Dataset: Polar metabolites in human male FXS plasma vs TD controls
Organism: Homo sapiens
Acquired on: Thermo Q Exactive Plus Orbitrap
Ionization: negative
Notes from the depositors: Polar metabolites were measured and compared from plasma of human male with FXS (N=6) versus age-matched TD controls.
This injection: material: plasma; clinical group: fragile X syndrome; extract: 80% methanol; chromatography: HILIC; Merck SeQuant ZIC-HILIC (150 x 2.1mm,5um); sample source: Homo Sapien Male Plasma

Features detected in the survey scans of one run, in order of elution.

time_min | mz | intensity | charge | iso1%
2.01 | 405.265 | 2.1e5 | - | -
2.01 | 415.216 | 1.5e5 | - | -
2.01 | 387.254 | 1.5e5 | - | -
2.01 | 397.223 | 1.2e5 | - | -
2.01 | 506.357 | 1.0e5 | - | -
2.03 | 407.281 | 3.9e5 | - | -
2.03 | 187.133 | 2.7e5 | - | -
2.03 | 181.123 | 2.3e5 | - | -
2.03 | 367.286 | 2.1e5 | - | -
2.03 | 379.286 | 1.8e5 | - | -
2.03 | 77.968 | 1.7e5 | - | -
2.03 | 430.305 | 1.6e5 | - | -
2.04 | 616.472 | 3.8e5 | - | -
2.04 | 512.269 | 2.1e5 | - | -
2.04 | 642.487 | 1.2e5 | - | -
2.04 | 643.491 | 1.0e5 | - | -
2.04 | 361.239 | 1.0e5 | - | -
2.04 | 481.281 | 9.3e4 | - | -
2.06 | 193.123 | 6.5e5 | - | -
2.06 | 763.562 | 4.8e5 | 1 | 59
2.06 | 183.138 | 4.6e5 | - | -
2.06 | 226.157 | 4.1e5 | - | -
2.06 | 221.012 | 3.4e5 | - | -
2.06 | 761.547 | 2.7e5 | - | -
2.06 | 170.130 | 2.3e5 | - | -
2.06 | 429.301 | 6.3e5 | - | -
2.06 | 440.147 | 3.1e5 | - | -
2.06 | 241.098 | 3.1e5 | - | -
2.06 | 341.270 | 2.9e5 | - | -
2.06 | 353.270 | 2.6e5 | - | -
2.08 | 157.086 | 4.0e5 | - | -
2.08 | 351.254 | 3.8e5 | - | -
2.08 | 256.132 | 3.6e5 | - | -
2.08 | 185.118 | 3.1e5 | - | -
2.08 | 229.017 | 1.9e5 | - | -
2.08 | 135.044 | 1.8e5 | - | -
2.08 | 203.082 | 1.8e5 | - | -
2.08 | 588.439 | 1.3e5 | - | -
2.08 | 615.460 | 1.2e5 | - | -
2.08 | 464.314 | 1.1e5 | - | -
2.10 | 175.123 | 2.5e5 | - | -
2.10 | 253.145 | 2.3e5 | - | -
2.10 | 176.130 | 2.0e5 | - | -
2.10 | 97.039 | 1.7e5 | - | -
2.10 | 83.012 | 1.3e5 | - | -
2.11 | 524.279 | 6.0e5 | 1 | 27
2.11 | 507.224 | 4.3e5 | - | -
2.11 | 619.289 | 2.6e5 | - | -
2.11 | 630.342 | 2.4e5 | - | -
2.11 | 526.295 | 2.2e5 | 1 | 31
2.11 | 502.296 | 1.9e5 | - | -
2.11 | 617.475 | 1.6e5 | - | -
2.11 | 481.236 | 1.4e5 | - | -
2.11 | 528.310 | 1.3e5 | - | -
2.11 | 436.283 | 1.2e5 | - | -
2.11 | 327.254 | 1.2e5 | - | -
2.11 | 610.373 | 1.1e5 | - | -
2.11 | 597.305 | 9.6e4 | - | -
2.11 | 314.104 | 9.1e4 | - | -
2.11 | 493.315 | 8.3e4 | - | -
2.11 | 355.249 | 6.4e4 | - | -
2.13 | 199.006 | 4.5e5 | - | -
2.13 | 217.017 | 2.7e5 | - | -
2.13 | 499.292 | 2.5e5 | - | -
2.13 | 595.289 | 1.9e5 | - | -
2.13 | 423.120 | 1.8e5 | - | -
2.13 | 149.096 | 1.7e5 | - | -
2.13 | 226.073 | 1.7e5 | - | -
2.13 | 224.094 | 1.4e5 | - | -
2.13 | 155.070 | 1.4e5 | - | -
2.13 | 212.074 | 1.3e5 | - | -
2.13 | 229.084 | 1.2e5 | - | -
2.13 | 251.105 | 1.1e5 | - | -
2.13 | 227.105 | 1.1e5 | - | -
2.13 | 339.254 | 5.1e5 | 1 | 21
2.13 | 628.326 | 3.8e5 | 1 | 32
2.13 | 542.326 | 3.1e5 | 1 | 31
2.13 | 481.314 | 3.0e5 | - | -
2.13 | 385.169 | 2.4e5 | - | -
2.13 | 337.239 | 2.4e5 | 1 | 27
2.13 | 483.252 | 2.3e5 | - | -
2.13 | 325.239 | 1.8e5 | - | -
2.13 | 508.341 | 1.7e5 | - | -
2.13 | 498.291 | 1.5e5 | - | -
2.13 | 222.113 | 1.3e5 | - | -
2.15 | 452.279 | 6.8e5 | 1 | 30
2.15 | 78.958 | 5.4e5 | - | -
2.15 | 522.357 | 4.5e5 | - | -
2.15 | 180.033 | 3.1e5 | - | -
2.15 | 387.148 | 3.0e5 | - | -
2.15 | 169.097 | 2.1e5 | - | -
2.15 | 188.131 | 2.0e5 | - | -
2.15 | 121.101 | 1.8e5 | - | -
2.15 | 122.024 | 1.5e5 | - | -
2.15 | 608.357 | 1.4e5 | - | -
2.15 | 225.149 | 1.2e5 | - | -
2.15 | 569.366 | 1.0e5 | - | -
2.15 | 461.268 | 5.5e5 | 1 | 35
2.15 | 463.284 | 5.1e5 | - | -
2.15 | 225.069 | 3.8e5 | - | -
2.15 | 349.239 | 1.7e5 | - | -
2.15 | 496.282 | 1.5e5 | - | -
2.15 | 503.302 | 1.5e5 | - | -
2.15 | 484.258 | 1.4e5 | - | -
2.15 | 387.185 | 1.2e5 | - | -
2.15 | 385.239 | 1.1e5 | - | -
2.15 | 474.263 | 9.5e4 | - | -
2.15 | 574.316 | 9.4e4 | - | -
2.15 | 485.267 | 9.0e4 | - | -
2.15 | 389.146 | 7.8e4 | - | -
2.17 | 224.563 | 8.0e5 | 2 | 22
2.17 | 152.995 | 7.3e5 | - | -
2.17 | 156.115 | 4.4e5 | - | -
2.17 | 504.310 | 3.8e5 | 1 | 34
2.17 | 225.059 | 3.1e5 | - | -
2.17 | 566.347 | 1.7e5 | - | -
2.17 | 506.326 | 1.7e5 | - | -
2.17 | 240.089 | 9.6e4 | - | -
2.18 | 570.342 | 5.7e5 | 1 | 32
2.18 | 313.239 | 4.8e5 | 1 | 21
2.18 | 520.342 | 4.0e5 | 1 | 29
2.18 | 564.331 | 3.7e5 | 1 | 32
2.18 | 607.346 | 3.3e5 | - | -
2.18 | 490.295 | 2.1e5 | - | -
2.18 | 523.362 | 1.5e5 | - | -
2.18 | 393.241 | 1.2e5 | - | -
2.18 | 568.326 | 1.1e5 | - | -
2.18 | 358.093 | 9.6e4 | - | -
2.18 | 587.366 | 8.2e4 | - | -
2.18 | 367.249 | 6.9e4 | - | -
2.18 | 583.370 | 6.8e4 | - | -
2.20 | 311.223 | 7.6e5 | 1 | 22
2.20 | 247.082 | 7.3e5 | - | -
2.20 | 550.316 | 3.9e5 | 1 | 34
2.20 | 578.311 | 3.6e5 | 1 | 32
2.20 | 568.362 | 3.3e5 | - | -
2.20 | 168.115 | 2.9e5 | - | -
2.20 | 260.189 | 1.9e5 | - | -
2.20 | 125.000 | 1.5e5 | - | -
2.20 | 159.102 | 1.5e5 | - | -
2.20 | 254.086 | 1.3e5 | - | -
2.20 | 78.965 | 1.2e5 | - | -
2.20 | 289.121 | 9.4e4 | - | -
2.20 | 540.331 | 7.0e5 | 1 | 30
2.20 | 464.278 | 6.7e5 | - | -
2.20 | 468.249 | 5.7e5 | 1 | 23
2.20 | 488.279 | 3.4e5 | 1 | 25
2.20 | 423.252 | 2.3e5 | - | -
2.20 | 492.250 | 2.2e5 | - | -
2.20 | 579.342 | 2.2e5 | - | -
2.20 | 492.310 | 2.0e5 | - | -
2.20 | 602.310 | 1.8e5 | 1 | 43
2.20 | 547.201 | 8.8e4 | - | -
2.20 | 417.265 | 8.1e4 | - | -
2.20 | 421.273 | 8.0e4 | - | -
2.20 | 327.160 | 7.3e4 | - | -
2.20 | 273.135 | 7.3e4 | - | -
2.20 | 530.302 | 6.9e4 | - | -
2.20 | 538.315 | 6.4e4 | - | -
2.22 | 167.107 | 7.2e5 | - | -
2.22 | 407.221 | 3.6e5 | 1 | 28
2.22 | 111.008 | 3.1e5 | - | -
2.22 | 555.342 | 3.0e5 | - | -
2.22 | 79.955 | 2.8e5 | - | -
2.22 | 180.019 | 2.7e5 | - | -
2.22 | 542.347 | 2.3e5 | - | -
2.22 | 161.107 | 2.1e5 | - | -
2.22 | 163.075 | 1.8e5 | - | -
2.22 | 419.257 | 1.8e5 | - | -
2.22 | 928.570 | 1.7e5 | - | -
2.22 | 682.340 | 1.7e5 | - | -
2.22 | 159.055 | 1.7e5 | - | -
2.22 | 237.007 | 1.6e5 | - | -
2.23 | 554.311 | 8.2e5 | 1 | 24
2.23 | 521.385 | 1.8e5 | - | -
2.23 | 395.220 | 1.3e5 | - | -
2.23 | 395.257 | 9.7e4 | - | -
2.23 | 587.308 | 9.6e4 | - | -
2.23 | 445.296 | 7.5e4 | - | -
2.23 | 329.233 | 7.0e4 | - | -
2.24 | 155.107 | 7.7e5 | - | -
2.24 | 331.130 | 5.9e5 | 1 | 19
2.24 | 183.102 | 3.9e5 | - | -
2.24 | 116.024 | 3.8e5 | - | -
2.24 | 96.055 | 3.7e5 | - | -
2.24 | 111.055 | 3.4e5 | - | -
2.24 | 164.046 | 2.6e5 | - | -
2.24 | 288.620 | 2.4e5 | - | -
2.24 | 150.030 | 2.3e5 | - | -
2.24 | 138.030 | 2.2e5 | - | -
2.24 | 290.117 | 2.2e5 | 2 | 58
2.24 | 323.223 | 1.9e5 | - | -
2.24 | 110.043 | 1.9e5 | - | -
2.24 | 174.115 | 1.7e5 | - | -
2.24 | 109.028 | 1.6e5 | - | -
2.24 | 204.088 | 1.5e5 | - | -
2.24 | 176.057 | 1.4e5 | - | -
2.24 | 151.062 | 1.3e5 | - | -
2.24 | 162.030 | 1.2e5 | - | -
2.24 | 230.013 | 1.1e5 | - | -
